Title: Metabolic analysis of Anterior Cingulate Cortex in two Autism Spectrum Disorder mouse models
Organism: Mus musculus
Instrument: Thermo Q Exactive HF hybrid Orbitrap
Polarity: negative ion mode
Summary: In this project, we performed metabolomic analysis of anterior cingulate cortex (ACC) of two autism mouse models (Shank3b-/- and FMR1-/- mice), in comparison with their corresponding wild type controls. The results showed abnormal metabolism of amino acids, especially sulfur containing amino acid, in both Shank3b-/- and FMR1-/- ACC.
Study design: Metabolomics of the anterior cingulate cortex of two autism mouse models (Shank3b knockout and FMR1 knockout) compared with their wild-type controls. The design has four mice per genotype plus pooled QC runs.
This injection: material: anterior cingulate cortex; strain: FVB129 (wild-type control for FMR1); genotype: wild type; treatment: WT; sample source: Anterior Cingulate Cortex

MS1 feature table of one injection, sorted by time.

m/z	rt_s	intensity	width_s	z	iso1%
108.9966	972	5.3e5	96	-	-
181.0349	972	2.4e5	95	-	-
911.5618	972	2.1e5	38	-	-
938.4877	972	1.9e5	25	-	-
232.0049	972	1.8e5	56	-	-
149.0094	972	1.7e5	83	-	-
1297.2709	972	1.6e5	19	2	129
984.5496	972	1.3e5	47	-	-
688.3761	972	1.2e5	20	-	-
441.2172	972	1.2e5	38	-	-
971.5820	972	1.2e5	17	1	69
635.4578	972	1.1e5	52	-	-
925.5771	972	1.0e5	14	1	66
605.4283	973	6.7e5	46	1	46
699.4194	973	5.6e5	44	1	52
862.4352	973	4.0e5	7	1	70
911.6162	973	3.8e5	30	1	68
653.4132	973	3.0e5	27	-	-
686.3543	973	2.4e5	72	-	-
713.3789	973	1.8e5	30	-	-
297.0479	973	1.2e5	43	-	-
596.5271	973	1.2e5	5	-	-
619.4445	973	1.2e5	30	1	62
190.6276	973	1.2e5	5	-	-
771.3504	973	1.1e5	30	-	-
536.5056	973	1.0e5	5	-	-
585.3797	973	9.9e4	43	-	-
806.5013	974	2.4e5	18	1	50
796.6328	974	1.0e5	9	-	-
220.1793	974	1.0e5	67	-	-
646.6154	975	1.5e5	9	-	-
706.6360	975	1.2e5	10	1	50
874.4720	976	2.4e5	8	1	60
167.0193	976	2.0e5	99	-	-
773.6185	976	1.5e5	26	1	66
501.1841	976	1.5e5	44	1	47
832.6091	976	1.5e5	18	-	-
805.5038	976	1.1e5	16	-	-
838.6426	976	1.0e5	15	-	-
884.6816	977	1.1e5	11	-	-
862.6196	978	6.6e5	18	1	56
824.6638	978	3.1e5	10	1	51
832.3254	978	2.7e5	7	1	39
701.5106	978	2.5e5	14	1	47
312.2913	978	2.4e5	6	-	-
621.4422	978	1.8e5	54	-	-
793.5051	978	1.4e5	12	1	59
380.2167	978	1.0e5	39	-	-
688.4938	978	9.8e4	6	-	-
919.4876	979	2.2e5	19	-	-
1298.7758	979	1.1e5	20	-	-
778.5786	980	7.8e5	12	1	50
884.6037	980	6.1e5	13	1	57
838.5398	980	5.9e5	6	1	60
854.5964	980	2.2e5	19	1	54
983.5484	980	1.5e5	46	-	-
174.9344	980	1.1e5	65	-	-
822.5746	980	1.1e5	19	-	-
363.3274	981	1.8e5	9	-	-
814.5621	981	1.8e5	13	1	38
124.0118	981	1.1e5	68	-	-
435.1339	982	1.2e5	27	-	-
648.3324	982	1.2e5	19	-	-
101.9996	982	9.8e4	27	-	-
746.5142	982	1.9e5	9	1	42
325.3119	983	1.8e5	11	-	-
938.9891	983	1.5e5	30	-	-
882.5318	984	5.2e5	15	-	-
734.9152	984	1.1e5	17	2	77
931.9969	984	1.0e5	21	-	-
598.4983	985	3.6e5	7	1	40
608.5256	985	1.9e5	7	1	45
854.5551	985	1.4e5	7	-	-
769.5045	986	1.1e6	14	1	48
694.4734	986	5.1e5	7	1	48
588.5181	986	2.8e5	7	1	44
625.5176	986	1.9e5	7	-	-
662.4479	986	1.3e5	6	-	-
208.9219	986	1.0e5	22	-	-
663.4513	986	9.8e4	11	-	-
115.9236	987	1.2e5	25	-	-
259.9997	988	1.6e5	81	-	-
832.5157	989	7.3e5	17	1	59
826.6798	989	2.6e5	12	1	61
689.4776	989	1.6e5	15	-	-
830.5943	989	1.5e5	12	1	47
886.7001	989	1.4e5	11	1	50
745.5060	989	1.4e5	14	-	-
930.9900	989	1.3e5	23	2	103
728.5621	990	7.7e5	10	1	44
761.5835	990	3.6e5	10	1	44
649.5543	990	3.2e5	8	1	44
742.5854	990	1.9e5	7	1	47
585.3298	990	1.2e5	5	-	-
110.9761	990	1.0e5	94	-	-
764.5489	991	5.0e5	7	1	49
860.6043	991	4.8e5	16	1	61
351.3274	991	4.6e5	8	1	26
444.2436	991	1.9e5	31	-	-
343.1408	991	1.8e5	23	-	-
445.2402	991	1.7e5	28	-	-
714.5098	992	3.1e5	11	1	42
914.5588	992	1.0e5	8	-	-
225.0027	992	1.0e5	35	-	-
850.5626	993	4.7e5	9	1	34
840.5331	993	2.8e5	9	1	45
216.1444	993	1.6e5	9	-	-
936.5091	993	1.4e5	8	1	66
791.5396	993	1.2e5	13	-	-
719.4683	993	1.0e5	9	-	-
325.0370	993	1.0e5	37	-	-
962.5758	993	9.8e4	7	-	-
776.5620	994	8.2e5	10	1	49
836.5453	994	6.1e5	11	1	53
768.5577	994	2.1e5	9	1	49
978.5711	994	1.5e5	10	1	63
751.4597	994	1.4e5	9	1	49
930.4887	994	1.3e5	23	-	-
946.5813	994	1.2e5	9	1	52
193.0156	995	1.0e5	79	-	-
281.0300	995	9.9e4	80	-	-
801.9442	996	2.8e5	15	2	79
771.9329	996	2.4e5	17	2	86
788.5469	996	2.0e5	17	-	-
888.6263	996	1.3e5	30	1	56
324.0405	996	1.2e5	39	-	-
872.6408	996	1.1e5	14	-	-
488.2510	996	1.1e5	27	-	-
280.0333	997	1.0e5	40	-	-
268.0134	998	1.1e5	33	-	-
832.5723	999	3.2e5	19	-	-
118.9246	1000	4.9e5	30	-	-
702.5463	1000	2.0e5	10	1	38
795.5200	1001	2.2e5	21	1	49
865.5066	1001	9.9e5	15	1	52
833.5759	1001	1.7e5	18	-	-
808.5151	1001	1.6e5	17	-	-
787.5993	1002	6.1e5	10	1	49
165.8377	1002	1.5e5	12	-	-
1090.9826	1003	1.0e5	25	2	85
645.4513	1003	1.0e5	8	-	-
365.3430	1004	2.0e5	12	1	29
339.3274	1004	3.5e5	15	1	25
806.5584	1004	2.5e5	8	1	50
841.5048	1004	1.1e5	15	-	-
844.5157	1004	1.0e5	7	1	53
726.5466	1005	5.5e5	11	1	42
856.5730	1005	2.1e5	9	1	52
216.8542	1005	1.8e5	18	-	-
163.8407	1005	1.4e5	14	-	-
826.5630	1007	1.2e5	9	-	-
916.4735	1009	1.0e5	9	2	105
262.0314	1009	2.0e5	4	-	-
261.0355	1012	1.3e5	3	-	-
219.0231	1013	1.3e5	2	-	-
263.0290	1015	2.9e5	5	-	-
261.9592	1015	1.6e5	3	-	-
262.9553	1015	1.2e5	3	-	-
217.9760	1015	1.6e5	8	-	-
261.9654	1015	1.6e5	8	-	-
262.0552	1015	1.0e5	5	-	-
263.1128	1016	1.2e5	7	-	-
262.1158	1017	1.8e5	7	-	-
218.0217	1017	1.2e5	9	-	-
